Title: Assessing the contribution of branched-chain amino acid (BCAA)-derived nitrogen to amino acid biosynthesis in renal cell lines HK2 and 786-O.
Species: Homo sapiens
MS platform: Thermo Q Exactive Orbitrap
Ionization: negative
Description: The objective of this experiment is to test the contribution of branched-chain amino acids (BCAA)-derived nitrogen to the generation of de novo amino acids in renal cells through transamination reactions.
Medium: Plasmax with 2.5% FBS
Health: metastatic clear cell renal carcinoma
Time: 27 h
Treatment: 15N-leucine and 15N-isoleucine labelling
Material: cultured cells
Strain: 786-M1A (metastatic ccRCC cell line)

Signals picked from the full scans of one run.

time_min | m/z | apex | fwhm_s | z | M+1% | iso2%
17.83 | 134.047 | 1.3e5 | 228 | - | - | -
17.83 | 440.801 | 1.1e5 | 6 | - | - | -
17.83 | 114.936 | 1.1e5 | 10 | - | - | -
17.83 | 284.885 | 1.0e5 | 5 | - | - | -
17.85 | 238.888 | 5.4e5 | 22 | - | - | -
17.85 | 260.905 | 2.3e5 | 14 | - | - | -
17.85 | 118.951 | 1.5e5 | 50 | - | - | -
17.85 | 174.917 | 1.3e5 | 23 | - | - | -
17.85 | 304.860 | 1.3e5 | 18 | - | - | -
17.85 | 298.861 | 9.6e4 | 9 | - | - | -
17.85 | 216.930 | 9.4e4 | 17 | - | - | -
17.85 | 336.816 | 7.5e4 | 5 | - | - | -
17.87 | 183.964 | 1.2e5 | 12 | - | - | -
17.87 | 282.902 | 9.4e4 | 12 | - | - | -
17.87 | 322.870 | 9.2e4 | 14 | - | - | -
17.87 | 156.939 | 9.2e4 | 20 | - | - | -
17.87 | 346.852 | 6.8e4 | 4 | - | - | -
17.87 | 256.862 | 6.2e4 | 4 | - | - | -
17.87 | 116.946 | 5.3e4 | 16 | - | - | -
17.90 | 107.934 | 4.0e5 | 45 | - | - | -
17.90 | 240.889 | 1.7e5 | 16 | - | - | -
17.90 | 116.964 | 8.8e4 | 17 | - | - | -
17.90 | 180.066 | 5.8e4 | 14 | - | - | -
17.92 | 172.916 | 5.1e5 | 23 | - | - | -
17.92 | 254.862 | 1.0e5 | 9 | - | - | -
17.92 | 116.955 | 6.7e4 | 9 | - | - | -
17.92 | 156.913 | 5.7e4 | 10 | - | - | -
17.92 | 93.018 | 5.1e4 | 8 | - | - | -
17.92 | 160.935 | 5.0e4 | 9 | - | - | -
17.94 | 123.902 | 6.1e5 | 17 | - | - | -
17.94 | 196.866 | 1.4e5 | 46 | - | - | -
17.94 | 154.036 | 5.3e4 | 8 | - | - | -
17.96 | 84.009 | 5.6e5 | 6 | - | - | -
17.96 | 126.905 | 1.8e5 | 13 | - | - | -
17.96 | 136.962 | 9.5e4 | 56 | - | - | -
17.96 | 91.040 | 7.5e4 | 16 | - | - | -
17.96 | 130.963 | 5.7e4 | 8 | - | - | -
17.96 | 134.925 | 5.6e4 | 8 | - | - | -
17.96 | 227.071 | 5.5e4 | 12 | - | - | -
17.96 | 114.980 | 5.0e4 | 8 | - | - | -
18.00 | 125.900 | 2.2e5 | 20 | - | - | -
18.00 | 78.959 | 1.1e5 | 157 | - | - | -
18.00 | 117.954 | 8.2e4 | 15 | - | - | -
18.00 | 150.962 | 7.3e4 | 10 | - | - | -
18.05 | 160.849 | 6.0e4 | 85 | - | - | -
18.05 | 205.935 | 5.2e4 | 17 | - | - | -
18.07 | 123.902 | 6.0e5 | 9 | - | - | -
18.07 | 84.009 | 5.4e5 | 5 | - | - | -
18.07 | 505.987 | 6.7e4 | 5 | - | - | -
18.09 | 116.928 | 7.1e5 | 11 | - | - | -
18.09 | 153.071 | 6.0e4 | 214 | - | - | -
18.11 | 126.905 | 2.5e5 | 11 | - | - | -
18.11 | 219.185 | 7.5e4 | 24 | - | - | -
18.11 | 100.976 | 5.7e4 | 11 | - | - | -
18.13 | 130.050 | 8.1e4 | 201 | - | - | -
18.13 | 94.029 | 6.1e4 | 212 | - | - | -
18.15 | 140.965 | 1.9e5 | 60 | - | - | -
18.17 | 133.086 | 5.8e4 | 198 | - | - | -
18.17 | 681.749 | 5.3e4 | 11 | - | - | -
18.17 | 484.849 | 5.0e4 | 28 | - | - | -
18.19 | 120.972 | 2.0e5 | 27 | - | - | -
18.22 | 125.900 | 1.8e5 | 8 | - | - | -
18.22 | 132.923 | 5.7e4 | 105 | - | - | -
18.24 | 101.980 | 2.5e5 | 38 | - | - | -
18.24 | 200.932 | 8.3e4 | 56 | - | - | -
18.26 | 121.029 | 6.8e5 | 77 | - | - | -
18.28 | 367.881 | 1.0e5 | 23 | - | - | -
18.28 | 397.858 | 6.8e4 | 16 | - | - | -
18.28 | 564.790 | 5.7e4 | 36 | - | - | -
18.32 | 126.905 | 2.5e5 | 18 | - | - | -
18.32 | 93.001 | 1.5e5 | 232 | - | - | -
18.32 | 612.795 | 1.0e5 | 29 | - | - | -
18.32 | 617.773 | 5.0e4 | 24 | - | - | -
18.34 | 138.019 | 5.6e5 | 13 | 1 | 10 | -
18.34 | 76.970 | 1.7e5 | 15 | - | - | -
18.34 | 347.885 | 1.2e5 | 33 | - | - | -
18.34 | 425.841 | 5.8e4 | 32 | - | - | -
18.34 | 546.823 | 5.8e4 | 31 | - | - | -
18.36 | 134.985 | 1.3e5 | 96 | - | - | -
18.36 | 178.975 | 5.7e4 | 85 | - | - | -
18.36 | 458.827 | 5.5e4 | 14 | - | - | -
18.38 | 84.009 | 5.7e5 | 13 | - | - | -
18.38 | 117.019 | 1.1e5 | 214 | - | - | -
18.38 | 364.872 | 7.2e4 | 68 | - | - | -
18.38 | 417.854 | 5.9e4 | 50 | - | - | -
18.41 | 138.019 | 5.1e5 | 8 | 1 | 11 | -
18.41 | 125.900 | 2.0e5 | 11 | - | - | -
18.41 | 115.003 | 7.7e4 | 49 | - | - | -
18.41 | 129.019 | 5.3e4 | 29 | - | - | -
18.43 | 670.754 | 5.3e4 | 34 | - | - | -
18.45 | 102.056 | 2.0e5 | 109 | - | - | -
18.45 | 511.808 | 5.3e4 | 22 | - | - | -
18.47 | 125.900 | 1.9e5 | 9 | - | - | -
18.47 | 100.975 | 6.3e4 | 22 | - | - | -
18.49 | 344.876 | 8.9e4 | 71 | - | - | -
18.51 | 113.060 | 6.3e4 | 215 | - | - | -
18.53 | 138.019 | 5.3e5 | 35 | - | - | -
18.53 | 84.009 | 5.1e5 | 17 | 1 | 5 | -
18.53 | 219.163 | 7.1e4 | 27 | - | - | -
18.53 | 88.048 | 6.7e4 | 204 | - | - | -
18.53 | 450.840 | 5.1e4 | 45 | - | - | -
18.56 | 372.859 | 6.0e4 | 32 | - | - | -
18.60 | 101.980 | 2.4e5 | 66 | - | - | -
18.62 | 156.951 | 5.3e4 | 6 | - | - | -
18.64 | 125.900 | 1.8e5 | 5 | - | - | -
18.68 | 405.845 | 6.4e4 | 45 | - | - | -
18.71 | 118.918 | 7.1e4 | 8 | - | - | -
18.73 | 107.934 | 2.8e5 | 8 | - | - | -
18.73 | 125.899 | 1.7e5 | 8 | - | - | -
18.75 | 126.905 | 2.5e5 | 18 | - | - | -
18.77 | 121.029 | 6.3e5 | 36 | - | - | -
18.77 | 219.185 | 7.1e4 | 41 | - | - | -
18.83 | 84.009 | 5.6e5 | 19 | - | - | -
18.83 | 107.934 | 2.9e5 | 5 | - | - | -
18.83 | 126.905 | 2.6e5 | 35 | - | - | -
18.85 | 120.972 | 2.8e5 | 42 | - | - | -
18.85 | 76.970 | 1.7e5 | 21 | - | - | -
18.90 | 107.934 | 2.7e5 | 14 | - | - | -
18.90 | 311.890 | 6.4e4 | 87 | - | - | -
18.92 | 115.003 | 6.8e4 | 13 | - | - | -
18.98 | 80.917 | 1.8e5 | 49 | - | - | -
19.01 | 76.970 | 1.6e5 | 5 | - | - | -
19.03 | 125.900 | 1.6e5 | 46 | - | - | -
19.03 | 219.163 | 7.2e4 | 101 | - | - | -
19.05 | 84.009 | 4.9e5 | 8 | - | - | -
19.07 | 78.919 | 1.6e5 | 70 | - | - | -
19.07 | 91.040 | 8.4e4 | 203 | - | - | -
19.11 | 129.055 | 1.7e5 | 220 | - | - | -
19.11 | 115.003 | 7.8e4 | 80 | - | - | -
19.14 | 146.965 | 7.0e5 | 36 | - | - | -
19.14 | 219.185 | 7.3e4 | 29 | - | - | -
19.18 | 107.934 | 2.8e5 | 14 | - | - | -
19.24 | 84.009 | 5.1e5 | 22 | - | - | -
19.27 | 80.917 | 2.0e5 | 12 | - | - | -
19.29 | 105.936 | 5.9e5 | 7 | - | - | -
19.29 | 129.019 | 5.6e4 | 171 | - | - | -
19.31 | 117.055 | 6.3e4 | 210 | - | - | -
19.42 | 121.029 | 6.2e5 | 26 | - | - | -
19.44 | 105.936 | 5.4e5 | 64 | - | - | -
19.46 | 146.965 | 7.3e5 | 16 | - | - | -
19.46 | 126.905 | 2.4e5 | 13 | - | - | -
19.46 | 219.186 | 7.0e4 | 16 | - | - | -
19.46 | 98.967 | 6.8e4 | 209 | - | - | -
19.48 | 96.977 | 2.1e5 | 96 | - | - | -
19.53 | 80.917 | 2.0e5 | 12 | - | - | -
19.53 | 76.970 | 1.8e5 | 13 | - | - | -
19.53 | 78.919 | 1.7e5 | 28 | - | - | -
19.53 | 142.050 | 6.4e4 | 122 | - | - | -
19.55 | 95.980 | 2.6e5 | 16 | - | - | -
19.60 | 308.882 | 6.4e4 | 45 | - | - | -
19.64 | 146.965 | 7.2e5 | 12 | - | - | -
19.64 | 84.009 | 4.6e5 | 13 | - | - | -
19.64 | 96.960 | 8.8e4 | 211 | - | - | -
19.66 | 126.905 | 2.4e5 | 42 | - | - | -
19.68 | 272.882 | 2.3e5 | 76 | - | - | -
19.68 | 143.915 | 1.7e5 | 104 | - | - | -
19.71 | 125.900 | 1.4e5 | 32 | - | - | -
19.73 | 156.942 | 7.7e5 | 6 | - | - | -
19.73 | 84.009 | 4.3e5 | 5 | - | - | -
19.77 | 219.184 | 7.5e4 | 153 | - | - | -
19.77 | 219.166 | 6.5e4 | 22 | - | - | -
19.79 | 84.009 | 4.3e5 | 8 | - | - | -
19.81 | 107.934 | 2.5e5 | 29 | - | - | -
19.81 | 78.919 | 1.6e5 | 9 | - | - | -
19.81 | 341.868 | 5.0e4 | 21 | - | - | -
19.84 | 120.972 | 3.2e5 | 60 | - | - | -
19.84 | 95.980 | 2.6e5 | 9 | - | - | -
19.86 | 80.917 | 2.1e5 | 30 | - | - | -
19.88 | 138.019 | 5.0e5 | 8 | - | - | -
19.88 | 85.029 | 1.7e5 | 149 | - | - | -
19.88 | 219.184 | 6.6e4 | 53 | - | - | -
19.90 | 84.009 | 5.3e5 | 14 | - | - | -
19.90 | 76.970 | 1.7e5 | 26 | - | - | -
19.99 | 95.980 | 2.6e5 | 22 | - | - | -
20.03 | 107.934 | 2.3e5 | 9 | - | - | -
20.08 | 138.019 | 5.1e5 | 17 | - | - | -
20.12 | 84.009 | 4.5e5 | 14 | - | - | -
20.16 | 102.056 | 1.8e5 | 12 | - | - | -
20.16 | 107.934 | 1.8e5 | 5 | - | - | -
20.23 | 87.008 | 1.1e5 | 418 | - | - | -
20.25 | 121.029 | 6.3e5 | 38 | - | - | -
20.25 | 138.019 | 5.0e5 | 10 | - | - | -
20.25 | 78.919 | 1.6e5 | 25 | - | - | -
20.27 | 288.886 | 8.2e4 | 151 | - | - | -
20.29 | 134.961 | 2.3e5 | 200 | - | - | -
20.29 | 152.926 | 5.7e4 | 149 | - | - | -
20.38 | 156.942 | 8.0e5 | 44 | - | - | -
20.38 | 120.972 | 3.9e5 | 32 | - | - | -
20.38 | 80.916 | 1.9e5 | 10 | - | - | -
20.38 | 76.970 | 1.8e5 | 10 | - | - | -
20.38 | 125.900 | 1.5e5 | 43 | - | - | -
20.40 | 78.919 | 1.5e5 | 23 | - | - | -
20.40 | 118.009 | 1.4e5 | 189 | - | - | -
20.42 | 85.029 | 1.3e5 | 36 | - | - | -
20.44 | 105.936 | 4.7e5 | 23 | - | - | -
20.49 | 138.019 | 5.2e5 | 14 | - | - | -
20.53 | 76.970 | 1.8e5 | 19 | - | - | -
20.55 | 121.029 | 6.5e5 | 60 | - | - | -
20.55 | 120.972 | 3.9e5 | 12 | - | - | -
20.55 | 172.969 | 1.7e5 | 159 | - | - | -
